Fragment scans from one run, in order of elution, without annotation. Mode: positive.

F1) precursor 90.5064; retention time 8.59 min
{88.9995, 18}; {88.0031, 100}; {83.9968, 13}; {78.9956, 16}

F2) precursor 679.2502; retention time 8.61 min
{621.4208, 21}; {554.8696, 15}; {505.3306, 17}; {496.8271, 16}; {467.3047, 19}; {447.2952, 20}; {438.2912, 33}; {437.2775, 15}; {409.2742, 20}; {366.1421, 17}; {365.1364, 100}; {337.1057, 58}; {331.2116, 14}; {233.1742, 16}; {215.1449, 18}; {209.8020, 15}; {186.1254, 24}; {157.1064, 18}; {117.9579, 15}; {117.0946, 14}; {108.0837, 41}; {81.0305, 18}

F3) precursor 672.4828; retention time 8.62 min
{447.2980, 24}; {389.2514, 21}; {234.1766, 18}; {233.1735, 24}; {213.0435, 21}; {204.1521, 18}; {195.8052, 21}; {195.1462, 20}; {186.1229, 30}; {175.1333, 35}; {166.1285, 60}; {157.1208, 44}; {137.1077, 37}; {117.0889, 100}; {115.0738, 62}; {109.0962, 17}; {108.0865, 54}; {99.0781, 17}; {97.0651, 19}; {87.0445, 34}; {81.0315, 48}; {79.0621, 30}

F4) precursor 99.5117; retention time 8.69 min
{98.0034, 18}; {97.0084, 100}; {89.0012, 25}; {88.0033, 43}; {83.9952, 7}; {78.9984, 6}

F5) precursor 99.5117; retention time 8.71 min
{98.0053, 33}; {97.0723, 5}; {97.0091, 100}; {88.0040, 33}; {86.9385, 4}; {78.9989, 7}

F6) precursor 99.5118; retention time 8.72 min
{98.0073, 56}; {97.0090, 100}; {88.0018, 44}; {86.9409, 15}; {84.9460, 11}; {78.9975, 6}

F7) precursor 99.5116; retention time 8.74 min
{98.0067, 23}; {97.0093, 100}; {88.9988, 4}; {88.0036, 78}; {84.9930, 4}; {84.9472, 4}; {83.9980, 6}; {78.9984, 3}

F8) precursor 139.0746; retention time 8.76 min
{139.0748, 100}; {128.9684, 8}; {121.0393, 10}; {116.9713, 43}

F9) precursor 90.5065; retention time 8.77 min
{88.0035, 100}

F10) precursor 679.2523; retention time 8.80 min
{677.5443, 6}; {677.4650, 9}; {505.3468, 8}; {503.3214, 6}; {467.3063, 9}; {447.2953, 9}; {438.2973, 13}; {409.7744, 7}; {389.2535, 5}; {380.2543, 6}; {371.2450, 8}; {366.1412, 14}; {365.1374, 100}; {351.2234, 6}; {337.1055, 32}; {215.1451, 12}; {186.1216, 13}; {175.1316, 5}; {117.0908, 7}; {113.0613, 5}; {108.0736, 7}; {99.0794, 7}

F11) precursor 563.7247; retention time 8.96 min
{561.3946, 40}; {553.3732, 33}; {505.3381, 26}; {496.8289, 46}; {467.3213, 29}; {453.1995, 36}; {447.3042, 25}; {438.2838, 48}; {389.2524, 43}; {351.2344, 24}; {327.3407, 28}; {310.3018, 52}; {282.2967, 26}; {281.2986, 25}; {261.1294, 25}; {227.0904, 29}; {186.1241, 67}; {175.1336, 36}; {157.1042, 59}; {117.0894, 100}; {108.0861, 36}; {81.0300, 97}

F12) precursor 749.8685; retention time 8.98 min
{747.5697, 25}; {621.4188, 31}; {564.3951, 33}; {505.3361, 48}; {291.2154, 30}; {233.1708, 37}; {215.1696, 38}; {215.1423, 31}; {195.8051, 22}; {195.1514, 45}; {186.1203, 25}; {175.1333, 30}; {157.1204, 33}; {157.1016, 25}; {151.0590, 26}; {137.1064, 57}; {117.0917, 82}; {108.0848, 74}; {101.0994, 40}; {99.0808, 100}; {87.0429, 46}; {81.0308, 70}

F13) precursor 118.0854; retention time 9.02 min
{118.0856, 100}; {104.9342, 6}; {100.9585, 10}; {99.0109, 12}; {94.9421, 9}; {88.0059, 11}; {76.9307, 38}; {75.9459, 16}

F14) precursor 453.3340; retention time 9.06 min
{453.3353, 64}; {451.3068, 6}; {451.2511, 5}; {274.0844, 6}; {270.2781, 5}; {263.0342, 6}; {257.1167, 5}; {230.9681, 5}; {223.0983, 6}; {205.1181, 5}; {205.0903, 8}; {205.0496, 12}; {188.8752, 5}; {187.0347, 100}; {177.9790, 6}; {170.9672, 7}; {163.0736, 6}; {155.1493, 6}; {149.1013, 6}; {142.9899, 5}; {141.0182, 5}; {139.9857, 6}

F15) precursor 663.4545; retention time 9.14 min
{663.4603, 61}; {649.6534, 5}; {648.6331, 15}; {608.3992, 35}; {607.3914, 71}; {552.3240, 18}; {551.3306, 28}; {496.2650, 11}; {495.2693, 48}; {495.1907, 8}; {440.2064, 32}; {439.2031, 100}; {384.1435, 19}; {383.1403, 67}; {328.0820, 12}; {327.0750, 72}; {284.2996, 5}; {266.2866, 7}; {251.0475, 19}; {207.0290, 8}; {147.1135, 6}; {117.0915, 6}

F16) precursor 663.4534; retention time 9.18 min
{663.4597, 100}; {648.6317, 11}; {608.3951, 35}; {607.3942, 97}; {552.3243, 18}; {551.3340, 43}; {496.2699, 21}; {495.2670, 97}; {440.2067, 27}; {439.2044, 89}; {384.1413, 27}; {383.1408, 75}; {328.0818, 12}; {327.0759, 83}; {278.2877, 9}; {266.2809, 7}; {264.2650, 7}; {251.0454, 29}; {233.0392, 9}; {215.0272, 9}; {147.1152, 17}; {109.1007, 8}

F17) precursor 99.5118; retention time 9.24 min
{98.0063, 6}; {97.0092, 100}; {89.0013, 10}; {84.9430, 4}; {78.9993, 4}

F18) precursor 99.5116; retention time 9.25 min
{98.0006, 15}; {97.0095, 100}; {93.0555, 12}; {89.0021, 24}; {88.0019, 83}; {82.0630, 24}; {78.9988, 18}

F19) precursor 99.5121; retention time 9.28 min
{98.0090, 17}; {97.0104, 100}; {89.0017, 13}; {88.0031, 68}; {82.0664, 5}; {78.9996, 24}

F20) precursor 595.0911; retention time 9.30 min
{593.5129, 31}; {447.2943, 19}; {389.2570, 12}; {327.3350, 16}; {311.3143, 33}; {310.3104, 100}; {309.3259, 24}; {195.8023, 12}; {195.1481, 14}; {186.1260, 14}; {175.1329, 24}; {166.1266, 37}; {157.1233, 14}; {137.1042, 17}; {118.0961, 10}; {117.0900, 65}; {115.0757, 19}; {108.0850, 36}; {99.0807, 22}; {97.0652, 11}; {87.0423, 21}; {81.0302, 23}

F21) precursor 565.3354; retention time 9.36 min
{565.3372, 100}; {327.3359, 5}; {310.3106, 13}; {309.3341, 4}; {309.1873, 4}; {300.3081, 3}; {283.2721, 4}; {282.2747, 17}; {281.2925, 3}; {262.1189, 3}; {246.9085, 3}; {227.0964, 6}; {183.0603, 3}; {157.0125, 3}; {139.0747, 3}; {137.0529, 3}; {133.1062, 5}; {129.0931, 4}; {125.0595, 4}; {122.1053, 4}; {115.0731, 3}; {97.0985, 3}

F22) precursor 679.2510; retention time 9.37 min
{677.5579, 8}; {677.4721, 3}; {664.6231, 13}; {367.1386, 3}; {366.1396, 17}; {365.1362, 100}; {365.0232, 4}; {338.1040, 3}; {337.1080, 22}; {282.2727, 5}; {280.2595, 4}; {217.2059, 3}; {217.1634, 4}; {157.1220, 3}; {149.1329, 6}; {123.0802, 4}; {121.1012, 5}; {117.0925, 5}; {115.0754, 7}; {108.0840, 6}

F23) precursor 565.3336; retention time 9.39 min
{565.3345, 100}; {544.5035, 3}; {544.4534, 3}; {453.1958, 3}; {327.3401, 8}; {319.1477, 4}; {310.3193, 13}; {310.2925, 4}; {309.3343, 3}; {299.3079, 10}; {283.2785, 6}; {282.2784, 19}; {273.1875, 3}; {265.2574, 4}; {264.2669, 9}; {227.1770, 3}; {227.0884, 3}; {209.1159, 4}; {139.0335, 5}; {135.1210, 3}; {124.0457, 3}; {115.0788, 3}

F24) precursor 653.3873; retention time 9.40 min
{653.3879, 100}; {651.6950, 4}; {651.5630, 7}; {634.6400, 5}; {634.6011, 4}; {633.6302, 5}; {632.6389, 11}; {538.3875, 3}; {440.9987, 3}; {368.3869, 8}; {338.1093, 8}; {337.1067, 54}; {309.2743, 9}; {284.2989, 6}; {265.2870, 5}; {264.2661, 17}; {199.0057, 3}; {137.1089, 3}; {133.0292, 4}; {109.1067, 4}; {108.0832, 3}; {95.0856, 4}

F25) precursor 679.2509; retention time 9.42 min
{677.5635, 5}; {677.4315, 6}; {664.6278, 5}; {661.2011, 6}; {563.3806, 5}; {451.2906, 4}; {367.1436, 5}; {366.1423, 34}; {365.1362, 100}; {364.7908, 5}; {338.1065, 10}; {337.1069, 28}; {298.2726, 4}; {201.1279, 4}; {156.1159, 4}; {140.0677, 4}; {123.0377, 5}; {117.0885, 9}; {115.0743, 4}; {112.0480, 4}; {108.0818, 5}; {101.0973, 4}

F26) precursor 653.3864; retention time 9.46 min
{653.3870, 100}; {651.6615, 4}; {651.5493, 8}; {634.6521, 5}; {632.6284, 4}; {390.3875, 5}; {348.9544, 4}; {338.1129, 23}; {337.1033, 62}; {284.2948, 5}; {282.2858, 4}; {271.1118, 4}; {269.0468, 4}; {264.2667, 11}; {257.1340, 5}; {253.2789, 5}; {202.8892, 4}; {149.0720, 4}; {94.0634, 4}; {87.0386, 4}; {82.0637, 4}; {81.0309, 4}

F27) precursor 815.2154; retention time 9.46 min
{430.0926, 10}; {429.0910, 13}; {415.0403, 13}; {359.0300, 18}; {357.0635, 16}; {356.0685, 31}; {355.0698, 100}; {341.0203, 16}; {301.0668, 11}; {300.0587, 18}; {299.0627, 57}; {285.0093, 17}; {281.0524, 19}; {267.9976, 12}; {266.9998, 25}; {239.0935, 32}; {227.0216, 10}; {225.0443, 13}; {221.0814, 12}; {167.0565, 19}; {149.0446, 23}; {147.0677, 21}

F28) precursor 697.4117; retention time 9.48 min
{697.4172, 100}; {695.5951, 3}; {680.6176, 3}; {585.2869, 3}; {505.3817, 4}; {407.3680, 3}; {332.0045, 3}; {287.1199, 3}; {274.1327, 3}; {267.0023, 3}; {215.1446, 3}; {185.1207, 3}; {179.0688, 5}; {175.0767, 3}; {157.1257, 3}; {151.0694, 3}; {135.1161, 3}; {131.0833, 3}; {127.1111, 4}; {111.0774, 3}; {83.0829, 3}; {81.0310, 5}

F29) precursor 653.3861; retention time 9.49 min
{653.3865, 100}; {651.6351, 4}; {651.5467, 4}; {634.6481, 3}; {632.6230, 7}; {353.1653, 3}; {338.1086, 17}; {337.1045, 35}; {309.2940, 3}; {284.2958, 4}; {265.2692, 8}; {264.2615, 9}; {255.2183, 3}; {234.1904, 3}; {232.0849, 3}; {205.1059, 3}; {147.1191, 3}; {109.0985, 4}; {89.0579, 4}; {87.0404, 3}; {81.0316, 4}; {80.0574, 3}

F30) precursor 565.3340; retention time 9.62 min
{565.3343, 100}; {563.4952, 7}; {563.3757, 5}; {559.7964, 5}; {550.5602, 5}; {396.1791, 4}; {381.0922, 4}; {327.3403, 5}; {310.3053, 13}; {309.3257, 8}; {308.2945, 6}; {282.2787, 17}; {281.2893, 7}; {280.2404, 6}; {271.1609, 4}; {253.0949, 4}; {184.0727, 6}; {170.0559, 4}; {139.0734, 4}; {132.0865, 4}; {113.0538, 4}; {111.1154, 5}

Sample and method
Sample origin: Homo sapiens
Acquired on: maXis
Study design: Longitudinal fecal metabolomics of human infant stool samples collected at about months of age. The design is observational, with sample groups such as delivery mode (C-section or vaginal) and recent antibiotic use.
This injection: extract: 90% EtOH; clinical group: vaginal birth; treatment: antibiotic use within <6 months; material: stool
Study: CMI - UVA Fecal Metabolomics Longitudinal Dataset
